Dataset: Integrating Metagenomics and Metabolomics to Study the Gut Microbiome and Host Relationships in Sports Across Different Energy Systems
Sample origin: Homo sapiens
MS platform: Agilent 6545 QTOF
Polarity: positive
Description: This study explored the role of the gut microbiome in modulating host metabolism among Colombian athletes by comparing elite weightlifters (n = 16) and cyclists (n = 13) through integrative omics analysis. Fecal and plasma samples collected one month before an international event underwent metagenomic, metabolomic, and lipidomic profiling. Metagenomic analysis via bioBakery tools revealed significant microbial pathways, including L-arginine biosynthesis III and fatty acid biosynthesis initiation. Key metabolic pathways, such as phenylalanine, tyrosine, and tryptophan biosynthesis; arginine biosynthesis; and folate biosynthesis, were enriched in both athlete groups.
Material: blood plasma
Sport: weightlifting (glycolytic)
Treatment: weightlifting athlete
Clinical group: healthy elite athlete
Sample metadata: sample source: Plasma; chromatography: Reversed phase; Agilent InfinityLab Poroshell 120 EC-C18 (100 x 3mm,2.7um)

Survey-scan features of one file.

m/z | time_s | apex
166.063 | 654 | 2.5e3
640.286 | 654 | 2.5e3
829.319 | 654 | 2.4e3
687.245 | 654 | 2.3e3
240.099 | 654 | 2.2e3
258.110 | 654 | 2.2e3
135.117 | 654 | 2.1e3
615.261 | 654 | 1.7e3
677.218 | 654 | 1.6e3
742.575 | 654 | 1.5e3
674.266 | 654 | 1.2e3
804.552 | 655 | 3.2e3
536.282 | 655 | 1.6e3
449.292 | 655 | 1.3e3
820.524 | 655 | 1.2e3
582.296 | 656 | 4.5e3
480.346 | 656 | 1.4e3
643.259 | 657 | 3.5e3
586.309 | 657 | 2.8e3
809.589 | 657 | 1.7e3
222.113 | 657 | 1.5e3
598.261 | 657 | 1.5e3
165.055 | 657 | 1.3e3
654.296 | 657 | 1.3e3
112.099 | 659 | 1.3e3
494.325 | 660 | 7.0e3
293.175 | 662 | 3.7e3
219.175 | 662 | 1.7e3
80.940 | 662 | 1.5e3
439.364 | 663 | 1.7e3
279.232 | 663 | 1.3e3
500.275 | 664 | 8.0e3
548.276 | 664 | 3.4e3
460.282 | 664 | 3.3e3
385.274 | 664 | 3.1e3
306.280 | 664 | 2.7e3
524.274 | 665 | 4.8e3
508.340 | 665 | 3.6e3
1004.581 | 665 | 1.4e3
361.274 | 666 | 8.9e3
590.321 | 666 | 7.6e3
606.297 | 666 | 1.7e3
585.250 | 666 | 1.2e3
574.260 | 667 | 7.3e3
531.326 | 667 | 5.9e3
865.341 | 667 | 4.9e3
483.249 | 667 | 4.3e3
1084.641 | 667 | 4.1e3
637.420 | 667 | 2.9e3
1045.625 | 667 | 2.1e3
605.296 | 667 | 1.4e3
622.264 | 667 | 1.3e3
548.300 | 668 | 7.8e3
539.313 | 668 | 7.4e3
258.110 | 668 | 7.1e3
281.295 | 668 | 6.6e3
623.440 | 668 | 6.5e3
790.990 | 668 | 6.1e3
532.320 | 668 | 5.0e3
798.978 | 668 | 4.6e3
1059.146 | 668 | 4.4e3
240.100 | 668 | 3.6e3
1070.639 | 668 | 3.0e3
312.029 | 668 | 2.6e3
591.261 | 668 | 2.5e3
578.259 | 668 | 2.1e3
803.985 | 669 | 7.8e3
818.964 | 669 | 7.7e3
1090.128 | 669 | 5.0e3
1067.686 | 669 | 4.8e3
818.462 | 669 | 4.1e3
615.263 | 669 | 3.1e3
166.063 | 669 | 3.0e3
802.989 | 669 | 2.7e3
1093.131 | 669 | 2.1e3
1081.635 | 669 | 1.4e3
386.327 | 669 | 1.4e3
87.924 | 669 | 1.3e3
602.256 | 669 | 1.3e3
1074.657 | 670 | 8.5e3
546.389 | 670 | 7.9e3
526.330 | 670 | 5.4e3
558.795 | 670 | 4.2e3
815.988 | 670 | 3.8e3
830.462 | 670 | 3.0e3
551.313 | 670 | 2.5e3
600.260 | 670 | 2.4e3
598.259 | 670 | 2.4e3
814.987 | 670 | 2.4e3
644.258 | 670 | 2.4e3
507.249 | 670 | 2.4e3
889.344 | 670 | 2.2e3
571.298 | 670 | 2.1e3
570.797 | 670 | 1.7e3
628.293 | 670 | 1.6e3
560.801 | 670 | 1.6e3
822.979 | 670 | 1.6e3
570.289 | 670 | 1.5e3
639.263 | 670 | 1.3e3
586.309 | 671 | 4.3e3
640.285 | 671 | 1.8e3
625.244 | 671 | 1.6e3
658.292 | 672 | 4.7e3
609.231 | 672 | 4.1e3
633.229 | 672 | 2.8e3
630.297 | 672 | 2.7e3
677.217 | 672 | 2.2e3
687.245 | 672 | 2.2e3
642.246 | 672 | 1.9e3
666.246 | 672 | 1.6e3
669.184 | 672 | 1.6e3
194.118 | 673 | 4.0e3
88.932 | 673 | 3.7e3
496.341 | 674 | 4.6e3
512.353 | 674 | 1.3e3
369.352 | 675 | 2.2e3
85.943 | 675 | 1.9e3
281.051 | 675 | 1.8e3
315.196 | 676 | 6.6e3
468.345 | 676 | 4.5e3
133.101 | 676 | 4.0e3
337.178 | 676 | 2.2e3
105.070 | 676 | 2.0e3
346.010 | 676 | 1.4e3
242.284 | 677 | 3.3e3
302.020 | 677 | 2.6e3
189.091 | 677 | 2.3e3
165.091 | 677 | 1.3e3
128.950 | 677 | 1.3e3
454.293 | 678 | 6.6e3
78.997 | 678 | 3.3e3
314.278 | 678 | 1.4e3
332.331 | 679 | 5.2e3
186.222 | 680 | 1.9e3
530.322 | 680 | 1.4e3
158.190 | 680 | 1.4e3
339.346 | 680 | 1.2e3
107.049 | 681 | 2.6e3
117.935 | 681 | 1.5e3
579.262 | 682 | 3.0e3
806.568 | 682 | 3.0e3
619.254 | 682 | 1.8e3
558.295 | 682 | 1.8e3
523.345 | 682 | 1.7e3
601.246 | 682 | 1.5e3
538.310 | 683 | 8.8e3
313.274 | 683 | 6.8e3
459.249 | 683 | 6.5e3
523.299 | 683 | 6.3e3
770.464 | 683 | 6.1e3
1035.638 | 683 | 6.1e3
522.797 | 683 | 5.6e3
524.301 | 683 | 4.6e3
166.063 | 683 | 4.3e3
515.313 | 683 | 4.1e3
258.110 | 683 | 4.0e3
580.294 | 683 | 3.4e3
598.266 | 683 | 3.2e3
841.342 | 683 | 3.2e3
803.980 | 683 | 3.1e3
613.420 | 683 | 3.0e3
564.315 | 683 | 2.6e3
830.553 | 683 | 2.5e3
185.102 | 683 | 2.2e3
550.260 | 683 | 2.0e3
277.217 | 683 | 2.0e3
552.262 | 683 | 1.9e3
482.282 | 683 | 1.8e3
863.324 | 683 | 1.8e3
565.315 | 683 | 1.7e3
1090.595 | 683 | 1.5e3
823.330 | 683 | 1.4e3
295.195 | 683 | 1.4e3
567.261 | 683 | 1.3e3
533.787 | 683 | 1.3e3
543.322 | 683 | 1.3e3
578.255 | 684 | 2.4e3
591.261 | 684 | 2.1e3
588.235 | 684 | 1.7e3
830.496 | 684 | 1.5e3
528.309 | 685 | 6.5e3
585.229 | 685 | 5.4e3
618.248 | 685 | 4.3e3
634.291 | 685 | 3.5e3
663.245 | 685 | 2.6e3
606.296 | 685 | 2.6e3
805.318 | 685 | 2.1e3
616.286 | 685 | 2.1e3
653.216 | 685 | 1.9e3
567.309 | 685 | 1.6e3
608.292 | 685 | 1.3e3
804.553 | 686 | 4.8e3
506.361 | 686 | 3.7e3
780.553 | 686 | 3.6e3
327.078 | 686 | 2.4e3
437.375 | 686 | 2.2e3
568.338 | 687 | 4.9e3
424.342 | 687 | 3.4e3
184.099 | 687 | 3.1e3
105.034 | 688 | 1.7e3
605.309 | 688 | 1.6e3
592.339 | 689 | 4.9e3
413.307 | 689 | 1.3e3
792.590 | 689 | 1.3e3
106.992 | 690 | 1.7e3
230.249 | 690 | 1.3e3
123.080 | 690 | 1.3e3
75.946 | 691 | 6.7e3
179.143 | 691 | 3.0e3
239.164 | 691 | 2.6e3
209.154 | 691 | 1.8e3
474.358 | 691 | 1.8e3
256.301 | 691 | 1.3e3
102.947 | 691 | 1.2e3
119.086 | 692 | 3.8e3
315.196 | 692 | 1.5e3
211.133 | 694 | 5.9e3
137.096 | 694 | 1.4e3
338.342 | 695 | 4.8e3
476.275 | 695 | 3.4e3
191.086 | 695 | 2.4e3
436.283 | 695 | 2.1e3
504.309 | 696 | 8.1e3
222.113 | 696 | 1.4e3
135.116 | 696 | 1.3e3
249.185 | 697 | 8.1e3
193.123 | 697 | 1.8e3
1080.565 | 698 | 7.1e3
1082.565 | 698 | 4.4e3
539.313 | 698 | 4.3e3
578.255 | 698 | 2.1e3
599.269 | 698 | 1.7e3
520.375 | 698 | 1.3e3
1017.637 | 699 | 7.8e3
841.342 | 699 | 4.7e3
550.260 | 699 | 2.5e3
567.262 | 699 | 2.2e3
460.253 | 699 | 2.0e3
771.019 | 699 | 1.9e3
240.100 | 699 | 1.8e3
352.186 | 699 | 1.6e3
148.532 | 699 | 1.5e3
592.265 | 699 | 1.3e3
599.440 | 700 | 9.0e3
762.979 | 700 | 7.3e3
508.323 | 700 | 5.5e3
1010.645 | 700 | 5.2e3
314.030 | 700 | 4.3e3
1091.598 | 700 | 4.0e3
570.356 | 700 | 3.9e3
166.063 | 700 | 3.8e3
1017.131 | 700 | 2.6e3
312.030 | 700 | 2.5e3
1049.595 | 700 | 2.2e3
267.648 | 700 | 2.1e3
237.993 | 700 | 1.8e3
769.467 | 700 | 1.5e3
1015.156 | 700 | 1.5e3
256.025 | 700 | 1.4e3
507.325 | 701 | 6.0e3
755.492 | 701 | 5.1e3
1043.135 | 701 | 4.7e3
1046.636 | 701 | 2.1e3
796.973 | 701 | 1.6e3
1023.138 | 701 | 1.3e3
1035.638 | 702 | 6.7e3
1074.596 | 702 | 5.0e3
552.260 | 702 | 4.5e3
1063.670 | 702 | 4.2e3
613.420 | 702 | 3.9e3
564.315 | 702 | 3.7e3
591.263 | 702 | 3.4e3
1027.662 | 702 | 3.2e3
1094.604 | 702 | 2.4e3
782.952 | 702 | 2.1e3
1030.121 | 702 | 1.8e3
1042.591 | 702 | 1.6e3
780.995 | 702 | 1.2e3
459.249 | 703 | 6.0e3
104.127 | 703 | 5.3e3
568.337 | 703 | 4.8e3
450.359 | 703 | 4.7e3
339.290 | 703 | 4.4e3
598.266 | 703 | 4.1e3
580.293 | 703 | 3.4e3
765.983 | 703 | 2.9e3
533.787 | 703 | 2.5e3
781.452 | 703 | 2.2e3
600.264 | 703 | 1.8e3
509.344 | 703 | 1.8e3
783.339 | 703 | 1.5e3
688.327 | 703 | 1.5e3
1039.667 | 703 | 1.4e3
584.313 | 703 | 1.3e3
480.309 | 704 | 4.8e3
618.247 | 704 | 3.6e3
613.301 | 704 | 3.4e3
540.308 | 704 | 2.9e3
606.296 | 704 | 2.7e3
601.246 | 704 | 2.3e3
579.262 | 704 | 2.2e3
616.287 | 704 | 2.0e3
805.320 | 704 | 1.9e3
585.229 | 705 | 4.9e3
634.291 | 705 | 4.2e3
341.269 | 705 | 4.0e3
663.244 | 705 | 3.5e3
653.217 | 705 | 2.7e3
540.366 | 705 | 2.4e3
643.187 | 705 | 1.8e3
113.963 | 705 | 1.4e3
748.544 | 705 | 1.2e3
105.935 | 706 | 2.2e3
635.249 | 706 | 1.3e3
184.086 | 707 | 6.3e3
90.948 | 707 | 2.9e3
534.354 | 707 | 2.5e3
704.515 | 707 | 1.9e3
286.312 | 707 | 1.6e3
569.342 | 707 | 1.6e3
528.309 | 708 | 7.4e3
184.099 | 708 | 6.4e3
621.274 | 708 | 5.3e3
1044.707 | 708 | 3.7e3
504.346 | 708 | 3.5e3
611.245 | 708 | 3.2e3
644.264 | 708 | 3.0e3
820.526 | 708 | 2.8e3
605.278 | 708 | 2.3e3
660.307 | 708 | 2.3e3
485.263 | 708 | 2.2e3
1041.650 | 708 | 2.1e3
624.280 | 708 | 2.0e3
660.490 | 708 | 1.9e3
424.344 | 708 | 1.7e3
689.260 | 708 | 1.6e3
122.054 | 708 | 1.5e3
632.312 | 708 | 1.5e3
832.583 | 708 | 1.5e3
642.301 | 708 | 1.4e3
867.358 | 708 | 1.3e3
240.269 | 709 | 5.9e3
616.464 | 709 | 2.6e3
679.234 | 709 | 1.8e3
592.320 | 709 | 1.6e3
221.118 | 709 | 1.3e3
568.428 | 710 | 1.4e3
572.437 | 711 | 2.7e3
291.254 | 711 | 1.2e3
135.044 | 712 | 7.9e3
528.411 | 712 | 3.4e3
592.337 | 712 | 3.3e3
78.997 | 712 | 2.9e3
333.146 | 712 | 2.2e3
316.285 | 712 | 1.8e3
281.249 | 712 | 1.4e3
581.309 | 713 | 4.5e3
161.097 | 713 | 3.4e3
484.385 | 713 | 2.7e3
396.333 | 713 | 1.3e3
379.306 | 713 | 1.3e3
440.358 | 714 | 2.3e3
119.087 | 714 | 2.0e3
89.940 | 714 | 1.7e3
335.281 | 714 | 1.5e3
118.967 | 715 | 1.3e3
141.113 | 715 | 1.2e3
283.264 | 716 | 7.2e3
95.086 | 716 | 1.6e3
440.314 | 717 | 3.7e3
219.174 | 717 | 3.0e3
447.348 | 717 | 2.6e3
279.233 | 717 | 1.3e3
448.350 | 717 | 1.3e3
527.403 | 717 | 1.3e3
428.374 | 718 | 8.4e3
308.295 | 718 | 1.5e3
339.290 | 719 | 6.1e3
502.290 | 719 | 2.4e3
644.459 | 719 | 2.1e3
462.297 | 719 | 1.5e3
547.160 | 719 | 1.5e3
660.307 | 720 | 4.1e3
679.231 | 720 | 2.4e3
207.175 | 720 | 2.2e3
669.202 | 720 | 2.0e3
660.236 | 720 | 1.9e3
793.594 | 720 | 1.3e3
505.389 | 720 | 1.2e3
611.246 | 721 | 3.8e3
367.284 | 721 | 3.2e3
627.260 | 721 | 2.4e3
642.301 | 721 | 1.8e3
645.267 | 721 | 1.7e3
568.337 | 721 | 1.6e3
688.484 | 721 | 1.3e3
690.261 | 721 | 1.2e3
572.372 | 722 | 8.5e3
959.646 | 722 | 2.0e3
581.277 | 722 | 1.8e3
